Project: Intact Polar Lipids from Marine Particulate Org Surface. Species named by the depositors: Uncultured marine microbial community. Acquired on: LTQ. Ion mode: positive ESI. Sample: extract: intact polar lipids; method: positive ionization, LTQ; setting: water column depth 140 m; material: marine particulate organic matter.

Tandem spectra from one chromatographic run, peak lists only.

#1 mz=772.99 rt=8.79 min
m/z 755.4736 | 44; 754.4496 | 36; 753.5167 | 25; 741.4205 | 5; 740.2845 | 7; 737.4353 | 17; 736.4283 | 12; 729.4644 | 12; 719.5475 | 5; 718.8884 | 5; 712.2979 | 7; 711.5381 | 5; 694.4770 | 6; 685.5399 | 14; 684.6222 | 18; 683.6465 | 41; 656.3168 | 5; 655.3671 | 10; 639.2811 | 16; 601.3367 | 6; 598.2367 | 7; 595.4040 | 5; 593.4856 | 34; 592.4202 | 8; 579.4236 | 13; 578.2981 | 16; 575.3770 | 33; 499.3837 | 100; 498.0409 | 19; 495.2812 | 6; 493.1319 | 6; 339.3685 | 11; 337.2604 | 16; 333.1999 | 5; 313.2089 | 29; 311.3232 | 6.

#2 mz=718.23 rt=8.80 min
m/z 716.7164 | 9; 700.9894 | 9; 700.2203 | 58; 699.2096 | 100; 686.3242 | 13; 685.3912 | 35; 682.5159 | 18; 681.5883 | 21; 680.3580 | 9; 659.4633 | 13; 657.2173 | 21; 645.4033 | 8; 631.4848 | 52; 630.4518 | 16; 629.5228 | 34; 619.1949 | 8; 614.0342 | 7; 578.5616 | 8; 577.4849 | 12; 539.4288 | 7; 538.2592 | 7; 520.5449 | 17; 519.2468 | 6; 508.1525 | 16; 507.1341 | 19; 493.1971 | 15; 491.2170 | 8; 465.2211 | 13; 462.4166 | 6; 439.1407 | 10; 425.3815 | 6; 411.3656 | 6; 397.2495 | 9; 310.2649 | 6; 286.3009 | 12; 285.3422 | 20.

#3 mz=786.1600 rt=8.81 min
m/z 768.2249 | 13; 767.1509 | 22; 766.2551 | 7; 751.4346 | 3; 750.2849 | 25; 749.2841 | 32; 732.4359 | 4; 698.4997 | 7; 697.4681 | 12; 607.4622 | 11; 606.3992 | 97; 605.3779 | 92; 588.4738 | 11; 587.4108 | 15; 535.3332 | 2; 514.4515 | 6; 513.3704 | 11; 496.3502 | 5; 495.3861 | 5; 494.2938 | 3; 493.2829 | 6; 441.3843 | 3; 401.2547 | 3; 393.1373 | 3; 373.3847 | 2; 333.3193 | 16; 332.2045 | 40; 331.1512 | 100; 329.2836 | 5; 258.2499 | 6; 257.1231 | 11; 255.1769 | 4; 241.2163 | 3; 240.2034 | 2; 239.1624 | 10; 215.1941 | 3.

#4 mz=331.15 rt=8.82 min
m/z 265.1360 | 6; 258.2957 | 17; 257.1335 | 49; 241.1899 | 6; 240.2673 | 16; 239.1223 | 100; 238.2693 | 8; 230.1166 | 6; 229.0690 | 9; 215.0363 | 13; 213.2057 | 13; 209.0761 | 6; 201.0932 | 8; 197.0443 | 13; 185.2003 | 8; 183.1590 | 32; 173.1021 | 9; 171.1487 | 11; 169.0720 | 17; 167.9881 | 6; 161.0589 | 22; 158.9935 | 11; 157.1509 | 10; 155.0526 | 23; 146.9268 | 11; 145.1648 | 12; 143.0258 | 13; 133.0491 | 20; 130.9595 | 15; 128.9422 | 20; 121.0627 | 9; 119.1047 | 17; 117.0434 | 7; 107.0104 | 7; 105.0467 | 10; 91.0162 | 8.

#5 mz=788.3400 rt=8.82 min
m/z 770.2480 | 9; 769.2817 | 5; 752.4517 | 18; 751.8398 | 5; 734.3097 | 3; 716.4545 | 3; 699.5768 | 6; 698.4809 | 4; 609.3554 | 6; 608.3693 | 100; 607.3674 | 24; 590.4084 | 14; 589.4427 | 2; 534.4167 | 2; 516.4083 | 10; 515.1808 | 12; 498.4043 | 4; 497.5263 | 2; 496.3416 | 3; 495.4237 | 2; 480.4747 | 2; 360.2862 | 2; 336.3323 | 4; 335.2300 | 5; 334.2507 | 38; 333.2668 | 51; 332.2284 | 10; 331.2296 | 12; 306.2393 | 3; 305.2170 | 3; 259.3211 | 3; 257.1822 | 3; 255.2656 | 2; 242.2325 | 2; 241.2393 | 5; 239.1582 | 2.

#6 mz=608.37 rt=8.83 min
m/z 590.4728 | 100; 589.5172 | 25; 580.4487 | 14; 534.3857 | 25; 533.5163 | 10; 516.4839 | 74; 515.4664 | 22; 506.6600 | 20; 498.4657 | 24; 474.4544 | 10; 452.3624 | 10; 420.1672 | 13; 402.2607 | 13; 387.2197 | 10; 383.3726 | 10; 380.2406 | 12; 348.1196 | 10; 337.2583 | 10; 336.2256 | 10; 335.3364 | 13; 334.2956 | 28; 333.3087 | 34; 332.1496 | 13; 331.2534 | 28; 307.1838 | 9; 266.2399 | 10; 260.2196 | 16; 259.2687 | 14; 257.1035 | 16; 243.2536 | 11; 241.2346 | 18; 240.1859 | 10; 239.2675 | 9; 238.0857 | 10; 215.1821 | 9; 197.0758 | 10.

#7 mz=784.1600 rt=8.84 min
m/z 767.2191 | 10; 766.4717 | 10; 765.4683 | 9; 764.6208 | 2; 749.3270 | 29; 731.5478 | 2; 697.5425 | 7; 605.3453 | 100; 603.5282 | 2; 587.4158 | 15; 535.3391 | 2; 531.5184 | 3; 523.4537 | 2; 513.3500 | 9; 509.2692 | 2; 497.5175 | 3; 495.3109 | 7; 493.2617 | 5; 485.5032 | 2; 471.3918 | 3; 470.3066 | 2; 469.2844 | 7; 411.4137 | 2; 393.3337 | 4; 361.2147 | 2; 349.3111 | 2; 333.2601 | 5; 331.2218 | 74; 329.2325 | 4; 325.2344 | 3; 277.2249 | 2; 257.1791 | 10; 241.1982 | 3; 239.1881 | 10; 237.0750 | 3; 215.1148 | 2.

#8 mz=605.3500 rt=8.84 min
m/z 587.3807 | 100; 577.6275 | 25; 563.5893 | 16; 531.3036 | 49; 513.3500 | 79; 509.3685 | 16; 495.3657 | 49; 485.3798 | 17; 467.3751 | 14; 429.4262 | 15; 387.3778 | 14; 349.2514 | 16; 347.2676 | 13; 337.1205 | 13; 333.2090 | 27; 331.3100 | 83; 329.0979 | 14; 319.2021 | 18; 295.1418 | 13; 293.3448 | 13; 291.2495 | 14; 269.2060 | 14; 257.0208 | 38; 255.2678 | 25; 253.1692 | 20; 251.2985 | 13; 243.2504 | 16; 241.2093 | 21; 239.0947 | 31; 237.2413 | 19; 229.1970 | 13; 215.1165 | 17; 213.0930 | 18; 199.2344 | 19; 195.2293 | 12; 173.1308 | 12.

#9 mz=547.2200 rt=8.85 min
m/z 530.1965 | 34; 529.2119 | 100; 528.2477 | 15; 520.2836 | 5; 519.2650 | 15; 518.1920 | 1; 503.2376 | 3; 502.2690 | 3; 501.2567 | 7; 475.3112 | 1.

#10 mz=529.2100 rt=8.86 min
m/z 515.2249 | 12; 514.2419 | 36; 513.3181 | 8; 512.2707 | 3; 511.2293 | 3; 510.2876 | 1; 502.2285 | 32; 501.1994 | 100; 500.2602 | 21; 499.2811 | 7; 487.1937 | 11; 486.2082 | 29; 485.2231 | 20; 484.2440 | 5; 483.2454 | 3; 474.2203 | 2; 473.1990 | 7; 472.2548 | 7; 471.3028 | 3; 470.2122 | 2; 469.4575 | 1; 458.2245 | 6; 457.2444 | 14; 456.2514 | 2; 442.3038 | 2; 428.2775 | 1.

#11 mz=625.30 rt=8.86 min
m/z 610.1841 | 1; 608.3101 | 2; 607.2720 | 11; 606.3688 | 6; 597.2596 | 1; 596.2437 | 1; 595.2090 | 2; 594.3196 | 3; 593.2510 | 8; 582.3160 | 5; 581.2078 | 47; 575.1597 | 1; 566.2270 | 34; 565.2160 | 100; 561.2696 | 1; 553.3336 | 3; 552.2613 | 12; 551.1882 | 11; 549.3553 | 2; 538.3597 | 5; 537.2120 | 2; 534.4340 | 2; 533.3316 | 1; 440.2256 | 2.

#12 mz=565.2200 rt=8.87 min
m/z 551.2674 | 8; 550.2054 | 41; 548.2667 | 2; 547.2851 | 9; 538.2943 | 5; 537.2545 | 20; 535.2502 | 4; 534.2413 | 19; 533.2264 | 100; 522.2333 | 5; 521.1988 | 14; 519.4678 | 1; 518.3339 | 1; 515.2244 | 4; 508.2536 | 1; 507.2122 | 3; 506.2292 | 21; 505.2529 | 22; 504.2040 | 4; 503.2757 | 18; 494.2966 | 2; 493.2867 | 19; 492.2287 | 17; 491.2766 | 5; 490.2706 | 2; 489.2230 | 2; 488.2357 | 1; 487.2575 | 1; 478.3024 | 1; 477.1957 | 2; 474.3802 | 2; 465.2918 | 2; 462.3398 | 1; 461.3467 | 4; 449.3604 | 1; 447.3133 | 1.

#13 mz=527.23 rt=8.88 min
m/z 513.1592 | 16; 512.1277 | 51; 510.2152 | 4; 509.2294 | 6; 508.5680 | 2; 500.1921 | 39; 499.1922 | 100; 498.1922 | 10; 497.3285 | 4; 495.1588 | 1; 494.2266 | 1; 485.2296 | 13; 484.1431 | 40; 483.2586 | 19; 482.2162 | 4; 481.1621 | 2; 472.2478 | 3; 471.2135 | 11; 470.1871 | 3; 469.1267 | 4; 468.2325 | 3; 466.1890 | 1; 456.1994 | 5; 455.2311 | 14; 454.4589 | 2; 443.3672 | 1; 441.2567 | 2; 440.2330 | 3; 249.0841 | 2.

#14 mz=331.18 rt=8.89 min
m/z 313.1963 | 33; 312.2798 | 16; 295.1300 | 8; 257.1266 | 51; 241.1596 | 9; 239.2296 | 100; 229.1155 | 14; 215.1458 | 22; 213.1317 | 17; 211.1589 | 14; 199.1656 | 7; 197.1178 | 17; 187.1691 | 13; 185.1033 | 8; 183.0699 | 20; 173.0921 | 17; 171.1348 | 21; 169.0034 | 24; 161.0844 | 46; 159.0330 | 19; 157.0945 | 15; 154.9778 | 33; 149.0413 | 7; 146.9581 | 10; 145.0556 | 15; 143.0110 | 10; 141.0685 | 7; 135.0671 | 8; 132.9793 | 24; 131.0569 | 14; 129.0238 | 32; 121.1021 | 10; 118.9726 | 17; 117.0731 | 14; 105.0020 | 11; 91.0512 | 7.

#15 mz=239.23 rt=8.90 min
m/z 222.1891 | 3; 211.0850 | 51; 209.2090 | 1; 198.0819 | 2; 197.0308 | 100; 185.1829 | 15; 183.1195 | 86; 173.1984 | 12; 171.0146 | 27; 169.1271 | 59; 161.0659 | 3; 159.1090 | 7; 157.0388 | 40; 154.9765 | 22; 147.1281 | 8; 145.0316 | 16; 142.9080 | 14; 140.9248 | 4; 133.0355 | 2; 130.9987 | 12; 121.1124 | 5; 116.9840 | 9; 104.8812 | 1; 94.9035 | 6; 91.0690 | 3; 82.9288 | 3; 77.0046 | 1.

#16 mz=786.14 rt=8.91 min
m/z 769.3099 | 4; 768.3453 | 10; 767.1639 | 25; 751.4760 | 5; 750.3653 | 27; 749.3913 | 27; 731.8038 | 5; 698.6472 | 10; 697.5491 | 15; 607.4857 | 27; 606.4003 | 92; 605.4039 | 85; 589.5343 | 4; 588.4766 | 15; 587.4334 | 11; 531.2172 | 3; 514.2837 | 6; 513.3030 | 7; 496.2950 | 3; 495.4321 | 6; 494.4247 | 3; 493.3811 | 5; 470.7020 | 4; 335.3337 | 4; 334.2740 | 5; 333.2733 | 25; 332.1852 | 44; 331.1245 | 100; 329.2190 | 4; 258.2150 | 4; 257.1152 | 15; 255.2043 | 5; 241.2326 | 5; 240.1602 | 4; 239.0569 | 14; 237.1600 | 5.

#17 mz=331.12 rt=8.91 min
m/z 258.2245 | 12; 257.1612 | 100; 241.2275 | 13; 240.1889 | 9; 239.1201 | 80; 230.2157 | 7; 229.2120 | 23; 215.1975 | 33; 209.1401 | 6; 201.1259 | 11; 196.9925 | 41; 188.0980 | 7; 185.1690 | 9; 183.0515 | 12; 175.0729 | 13; 173.1554 | 31; 171.0822 | 8; 169.1388 | 17; 161.1613 | 38; 159.1209 | 8; 157.1284 | 13; 155.0235 | 23; 149.0964 | 6; 147.1180 | 12; 145.0561 | 15; 142.9031 | 17; 141.1479 | 8; 135.0875 | 10; 133.0262 | 30; 131.0714 | 11; 129.0122 | 29; 119.0701 | 46; 117.0675 | 23; 105.0126 | 20; 92.9632 | 7; 90.9758 | 9.

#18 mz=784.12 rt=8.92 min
m/z 767.3935 | 6; 766.5457 | 12; 765.4437 | 14; 764.5702 | 2; 749.3073 | 32; 747.4232 | 3; 731.2824 | 5; 713.3306 | 2; 697.4880 | 3; 605.3533 | 100; 587.3871 | 15; 531.4490 | 4; 523.4712 | 3; 521.4089 | 2; 513.3641 | 9; 509.2831 | 3; 497.3658 | 3; 495.4530 | 6; 493.2508 | 2; 485.3630 | 2; 471.3535 | 2; 469.2963 | 7; 415.4092 | 2; 411.3432 | 3; 401.3220 | 3; 393.3209 | 7; 361.2955 | 2; 333.2832 | 7; 331.1557 | 80; 329.2668 | 4; 277.1556 | 2; 257.2212 | 10; 255.1783 | 2; 251.1637 | 2; 239.2086 | 11; 215.0620 | 3.

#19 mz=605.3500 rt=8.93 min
m/z 587.4556 | 100; 577.5604 | 17; 569.4169 | 10; 531.4712 | 13; 513.4393 | 73; 495.4051 | 33; 485.3367 | 13; 467.3377 | 10; 393.1960 | 13; 391.3299 | 12; 389.3376 | 8; 377.3076 | 11; 373.2087 | 11; 343.2712 | 9; 337.3243 | 10; 335.3340 | 12; 333.2602 | 18; 331.3101 | 45; 329.3237 | 9; 315.2560 | 9; 291.3289 | 8; 277.2181 | 7; 267.2418 | 8; 263.0792 | 8; 257.1612 | 31; 255.1566 | 22; 241.1796 | 10; 239.0915 | 11; 237.1097 | 8; 227.2119 | 12; 215.2043 | 16; 213.1583 | 8; 211.0538 | 7; 201.2246 | 9; 199.1747 | 11; 183.1773 | 9.

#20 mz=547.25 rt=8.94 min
m/z 530.2285 | 36; 529.2211 | 100; 528.2844 | 23; 520.2635 | 6; 519.2371 | 17; 518.1631 | 2; 504.3365 | 1; 503.2947 | 4; 502.2286 | 4; 501.2361 | 8; 475.3115 | 2.

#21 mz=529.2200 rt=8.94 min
m/z 515.1529 | 14; 514.1520 | 39; 513.1544 | 10; 512.1691 | 3; 511.2593 | 3; 510.2805 | 1; 502.2728 | 34; 501.2199 | 100; 500.2215 | 26; 499.1564 | 6; 487.3029 | 10; 486.2361 | 31; 485.2296 | 23; 484.1774 | 6; 483.2225 | 2; 474.2951 | 3; 473.2356 | 8; 472.2289 | 8; 471.2614 | 2; 470.2850 | 2; 458.2804 | 4; 457.2809 | 13; 456.2281 | 3; 455.2974 | 1; 445.2895 | 1; 442.2969 | 3; 441.2919 | 1; 428.3029 | 1.

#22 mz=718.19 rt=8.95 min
m/z 716.6558 | 10; 700.4692 | 53; 699.3725 | 100; 698.6774 | 22; 690.3506 | 9; 685.2867 | 12; 683.1808 | 11; 682.3338 | 30; 676.4520 | 10; 658.2192 | 9; 657.2599 | 7; 631.6179 | 43; 630.5087 | 16; 629.5213 | 22; 577.4423 | 9; 576.4560 | 8; 573.5199 | 15; 557.4814 | 7; 538.9733 | 19; 537.9941 | 50; 537.0741 | 19; 524.9675 | 7; 522.8483 | 8; 521.3611 | 10; 520.1611 | 20; 507.3588 | 17; 494.5440 | 11; 493.3286 | 12; 467.3167 | 30; 439.1617 | 7; 397.9842 | 11; 311.1927 | 13; 310.2141 | 9; 309.1933 | 32; 286.1857 | 41; 285.2024 | 94.

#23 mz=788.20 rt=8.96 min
m/z 770.2109 | 7; 769.2839 | 13; 768.5562 | 9; 752.3438 | 25; 751.3969 | 24; 734.3560 | 3; 700.6022 | 5; 699.5538 | 13; 698.5383 | 11; 608.3729 | 100; 607.3409 | 85; 590.5563 | 14; 589.4634 | 12; 536.8729 | 3; 516.4432 | 6; 515.3843 | 12; 498.4359 | 4; 497.3975 | 4; 495.0690 | 5; 403.3459 | 3; 359.3094 | 3; 336.2559 | 5; 335.3244 | 8; 334.2234 | 32; 333.2182 | 89; 332.3512 | 13; 331.2006 | 20; 306.1818 | 3; 305.3142 | 5; 259.2370 | 5; 258.2879 | 3; 257.1920 | 6; 255.1692 | 3; 243.2811 | 3; 241.2354 | 9; 239.2038 | 3.

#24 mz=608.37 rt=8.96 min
m/z 590.6185 | 69; 589.4725 | 69; 566.2995 | 15; 564.5604 | 13; 538.3218 | 10; 534.4671 | 24; 533.4932 | 20; 516.4484 | 82; 515.3386 | 44; 510.3559 | 11; 498.3784 | 37; 497.4145 | 17; 496.4076 | 12; 469.8246 | 14; 405.8231 | 10; 361.0027 | 10; 337.2498 | 10; 336.2964 | 18; 335.2913 | 15; 334.1855 | 26; 333.2124 | 100; 331.2268 | 26; 319.2779 | 12; 317.1874 | 20; 307.1602 | 11; 305.1887 | 10; 291.2505 | 12; 269.0562 | 13; 261.3214 | 11; 259.2466 | 14; 258.0814 | 11; 257.1387 | 34; 241.2642 | 12; 240.2554 | 10; 239.2113 | 21; 213.1600 | 18.

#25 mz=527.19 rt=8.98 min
m/z 525.2635 | 1; 513.1664 | 15; 512.1097 | 49; 510.2703 | 4; 509.2073 | 6; 500.2448 | 33; 499.2162 | 100; 498.3709 | 15; 497.1143 | 5; 495.2496 | 1; 494.2078 | 1; 485.2336 | 12; 484.1830 | 39; 483.2415 | 22; 482.2171 | 3; 481.2378 | 3; 472.2659 | 3; 471.2837 | 9; 470.1712 | 4; 469.2287 | 4; 468.2324 | 4; 467.2019 | 1; 466.1615 | 1; 465.2461 | 1; 456.2639 | 6; 455.2094 | 14; 454.2629 | 2; 443.1976 | 1; 441.3213 | 2; 440.2689 | 3; 277.0697 | 1; 249.1230 | 2.

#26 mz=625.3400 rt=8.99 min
m/z 610.3199 | 2; 608.3080 | 2; 607.2662 | 11; 606.2350 | 9; 597.3033 | 2; 595.2269 | 2; 594.2407 | 2; 593.2343 | 8; 592.2145 | 1; 582.2753 | 5; 581.2075 | 25; 580.2565 | 4; 575.2784 | 1; 566.2224 | 21; 565.2197 | 100; 561.0386 | 1; 553.2886 | 2; 552.2655 | 11; 551.1882 | 11; 549.2551 | 2; 538.2752 | 5; 537.1548 | 2; 534.5612 | 2; 533.3129 | 1; 521.2739 | 2; 440.1520 | 2.

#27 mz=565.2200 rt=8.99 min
m/z 551.2402 | 11; 550.1937 | 43; 548.3072 | 2; 547.2573 | 10; 538.2927 | 7; 537.1429 | 26; 535.2980 | 3; 534.2391 | 23; 533.2076 | 100; 523.2255 | 1; 522.2471 | 5; 521.3809 | 12; 520.7747 | 4; 518.3589 | 2; 516.3097 | 2; 515.2586 | 3; 507.2772 | 4; 506.2047 | 24; 505.2339 | 24; 504.2442 | 6; 503.1435 | 22; 494.3300 | 3; 493.2371 | 16; 492.2579 | 17; 491.1796 | 7; 490.1608 | 2; 489.1696 | 2; 488.2494 | 2; 487.2135 | 2; 478.2197 | 2; 477.3465 | 3; 474.3379 | 2; 464.2209 | 2; 462.3626 | 1; 461.3287 | 3; 449.2595 | 1.

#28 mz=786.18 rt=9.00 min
m/z 768.2776 | 9; 767.5331 | 12; 766.7270 | 15; 751.3959 | 4; 750.4009 | 34; 749.3327 | 22; 698.5365 | 14; 697.5150 | 31; 607.4741 | 13; 606.4017 | 100; 605.3837 | 75; 591.9121 | 4; 588.3731 | 19; 587.3292 | 11; 515.5262 | 4; 514.3882 | 9; 513.4270 | 5; 496.3432 | 4; 495.3922 | 6; 494.3117 | 3; 493.3361 | 3; 415.3345 | 3; 394.3311 | 4; 393.2564 | 3; 377.3725 | 3; 334.2652 | 4; 333.2275 | 15; 332.2468 | 44; 331.1416 | 89; 329.2175 | 3; 258.1412 | 4; 257.1679 | 14; 255.1407 | 4; 241.1827 | 4; 240.1205 | 3; 239.0483 | 13.

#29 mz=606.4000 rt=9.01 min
m/z 589.4437 | 23; 588.5482 | 73; 587.4201 | 76; 578.3901 | 28; 564.1825 | 33; 532.5527 | 23; 531.4173 | 32; 515.4684 | 24; 514.4231 | 100; 513.4494 | 66; 497.4571 | 40; 496.2392 | 31; 486.5439 | 26; 485.3618 | 18; 477.4688 | 24; 468.4376 | 16; 410.9711 | 27; 405.4883 | 18; 391.3630 | 18; 375.1744 | 20; 363.3329 | 21; 334.9056 | 23; 332.2241 | 67; 331.2505 | 44; 329.3123 | 22; 265.2279 | 33; 263.1384 | 20; 257.1126 | 27; 255.0540 | 42; 251.1636 | 19; 241.2476 | 23; 237.2578 | 17; 229.2388 | 29; 225.1700 | 16; 213.0849 | 23; 173.1570 | 28.

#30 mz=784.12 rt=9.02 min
m/z 767.3245 | 10; 766.4628 | 12; 765.4254 | 12; 764.7051 | 2; 749.3680 | 29; 731.2807 | 3; 697.4941 | 8; 605.3851 | 100; 603.4847 | 2; 587.3968 | 15; 577.3790 | 2; 537.3201 | 2; 523.3651 | 2; 513.4160 | 9; 509.3903 | 3; 497.4975 | 3; 495.3926 | 4; 493.2429 | 4; 469.2617 | 4; 441.3944 | 2; 429.2479 | 2; 411.2258 | 3; 401.2762 | 2; 394.3768 | 3; 393.3707 | 10; 349.3537 | 2; 335.3110 | 2; 333.2739 | 8; 331.1699 | 75; 329.1743 | 5; 257.2320 | 10; 255.1928 | 3; 241.2523 | 2; 239.1830 | 10; 237.1224 | 2; 229.2545 | 3.

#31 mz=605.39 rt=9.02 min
m/z 587.4584 | 100; 569.3972 | 18; 549.4630 | 22; 531.5119 | 45; 513.3799 | 86; 495.4543 | 49; 485.4542 | 19; 469.3511 | 15; 467.4160 | 13; 443.4216 | 16; 429.4673 | 13; 413.2902 | 15; 377.0671 | 18; 357.2667 | 16; 349.2905 | 18; 347.1831 | 16; 337.2817 | 14; 333.3878 | 42; 331.3151 | 59; 329.2525 | 26; 317.2841 | 17; 305.2844 | 23; 277.1933 | 27; 275.2470 | 26; 271.2436 | 17; 257.1384 | 37; 255.1465 | 51; 251.0932 | 24; 243.1163 | 14; 239.2696 | 62; 237.2075 | 18; 229.1348 | 15; 222.9605 | 14; 215.2314 | 29; 213.2490 | 30; 199.0834 | 16.

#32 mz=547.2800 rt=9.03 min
m/z 532.1760 | 1; 530.2022 | 37; 529.2216 | 100; 528.2158 | 23; 520.2526 | 9; 519.2327 | 22; 518.2646 | 2; 504.3228 | 1; 503.2426 | 4; 502.2449 | 5; 501.2424 | 9; 500.5259 | 2; 475.2833 | 2.

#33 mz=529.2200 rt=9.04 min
m/z 529.2156 | 6; 515.2090 | 13; 514.2253 | 36; 513.2950 | 11; 512.3182 | 3; 511.2741 | 5; 502.2685 | 35; 501.2458 | 100; 500.2552 | 27; 499.2247 | 8; 498.2302 | 1; 487.3039 | 11; 486.2325 | 33; 485.2379 | 25; 484.2044 | 6; 483.2955 | 3; 474.3152 | 2; 473.2809 | 9; 472.2463 | 9; 471.2656 | 3; 470.2834 | 2; 469.5064 | 1; 458.3490 | 4; 457.2866 | 12; 456.1791 | 3; 445.3084 | 1; 442.2524 | 2; 428.1925 | 1; 265.2024 | 1.

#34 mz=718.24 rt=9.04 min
m/z 701.1870 | 8; 700.3730 | 17; 699.6706 | 24; 698.8347 | 24; 685.3500 | 7; 682.9044 | 10; 681.7858 | 6; 673.6171 | 4; 661.4173 | 3; 659.6518 | 3; 657.1844 | 5; 631.5147 | 20; 629.6555 | 8; 623.1997 | 3; 539.2877 | 56; 538.2458 | 42; 537.0403 | 9; 533.2148 | 3; 526.1369 | 3; 524.9199 | 3; 521.3863 | 21; 520.4306 | 13; 519.4657 | 3; 507.1391 | 12; 493.3015 | 5; 449.0004 | 3; 396.8308 | 3; 373.1116 | 3; 311.2574 | 49; 310.2928 | 16; 309.1750 | 12; 286.2683 | 20; 285.2131 | 100; 283.1643 | 5; 265.0416 | 3; 223.2285 | 3.

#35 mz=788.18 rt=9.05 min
m/z 770.4053 | 10; 769.2474 | 17; 768.3170 | 3; 752.3589 | 19; 751.3454 | 16; 734.4780 | 3; 727.4705 | 2; 700.5670 | 6; 699.5944 | 15; 698.5519 | 18; 608.3925 | 100; 607.3641 | 74; 593.1240 | 2; 590.4309 | 15; 589.3830 | 10; 536.5320 | 2; 516.4996 | 8; 515.3461 | 16; 498.4293 | 4; 497.3960 | 3; 496.3326 | 4; 495.3177 | 4; 375.3091 | 2; 359.3395 | 4; 336.2820 | 4; 335.3017 | 9; 334.2387 | 35; 333.1795 | 75; 332.2867 | 11; 331.2192 | 21; 305.1147 | 5; 259.1873 | 3; 258.2034 | 3; 257.2376 | 7; 241.1329 | 5; 239.2051 | 5.

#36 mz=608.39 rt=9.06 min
m/z 590.4839 | 100; 589.4554 | 78; 552.3476 | 14; 533.4528 | 28; 518.2691 | 22; 516.4651 | 66; 515.4709 | 75; 512.7457 | 13; 498.3727 | 33; 497.4550 | 42; 491.4043 | 21; 472.2692 | 16; 457.4247 | 16; 451.3287 | 13; 433.3578 | 18; 429.2780 | 13; 393.1036 | 28; 385.3223 | 15; 359.3734 | 15; 351.2643 | 18; 348.3522 | 24; 335.3088 | 30; 334.2162 | 36; 333.0865 | 65; 319.3228 | 22; 307.3221 | 21; 303.2744 | 13; 293.1385 | 13; 259.2635 | 22; 257.2415 | 15; 243.2980 | 19; 241.1449 | 32; 239.2763 | 20; 231.1904 | 16; 213.1374 | 19; 201.1150 | 22.

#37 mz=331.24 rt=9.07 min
m/z 314.1429 | 21; 313.1637 | 56; 312.2525 | 51; 303.1701 | 9; 295.1526 | 11; 294.1539 | 12; 275.1469 | 9; 274.1979 | 8; 270.1716 | 8; 258.1533 | 10; 257.0983 | 56; 240.1622 | 19; 239.1880 | 100; 229.2325 | 16; 215.1395 | 26; 213.1672 | 16; 201.0345 | 10; 199.1756 | 17; 197.1335 | 17; 187.1285 | 14; 183.1201 | 23; 175.1351 | 12; 173.0872 | 20; 171.1124 | 14; 169.0200 | 15; 161.0710 | 24; 159.0581 | 17; 154.9752 | 18; 147.0659 | 12; 145.0020 | 18; 133.0710 | 16; 131.0264 | 11; 129.0109 | 30; 119.0545 | 12; 117.0643 | 10; 104.9363 | 13.

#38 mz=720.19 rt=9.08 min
m/z 703.3253 | 4; 702.1719 | 14; 701.2376 | 13; 700.3372 | 6; 687.5787 | 1; 685.3488 | 3; 684.4107 | 5; 683.4760 | 3; 674.1207 | 1; 666.4321 | 1; 651.0613 | 1; 631.5471 | 6; 540.2113 | 100; 539.1268 | 49; 537.7709 | 2; 523.4173 | 28; 522.4284 | 30; 521.5041 | 8; 519.2972 | 1; 493.3818 | 1; 469.2103 | 4; 467.1355 | 1; 447.2888 | 1; 329.2977 | 1; 313.2373 | 17; 312.2806 | 33; 311.1940 | 49; 287.1648 | 1; 286.2552 | 44; 285.2059 | 88.

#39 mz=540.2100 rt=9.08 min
m/z 522.4584 | 94; 521.5057 | 43; 447.2789 | 5; 327.1875 | 7; 312.2461 | 100; 311.2307 | 82; 302.1440 | 5; 293.2703 | 10; 286.0743 | 68; 285.1996 | 76; 266.1310 | 2; 255.1519 | 3; 237.2270 | 6; 235.0196 | 4; 229.1722 | 21; 211.1898 | 13; 164.1898 | 3; 152.9857 | 8.

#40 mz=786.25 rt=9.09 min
m/z 769.3598 | 7; 768.4272 | 9; 767.6263 | 17; 766.4153 | 5; 751.4556 | 15; 750.3674 | 28; 749.2620 | 5; 733.4169 | 4; 699.5334 | 8; 698.4807 | 13; 697.5696 | 24; 607.4105 | 81; 606.4173 | 100; 605.4257 | 32; 591.8803 | 5; 589.4372 | 11; 588.4506 | 12; 515.4586 | 6; 514.3912 | 5; 513.4197 | 6; 497.4899 | 6; 495.3403 | 4; 394.3135 | 5; 393.4351 | 5; 335.2902 | 7; 334.3178 | 5; 333.2175 | 62; 332.1984 | 40; 331.1293 | 66; 329.2230 | 4; 305.2830 | 5; 259.1685 | 4; 258.2962 | 6; 257.2483 | 11; 241.2309 | 5; 239.2063 | 8.
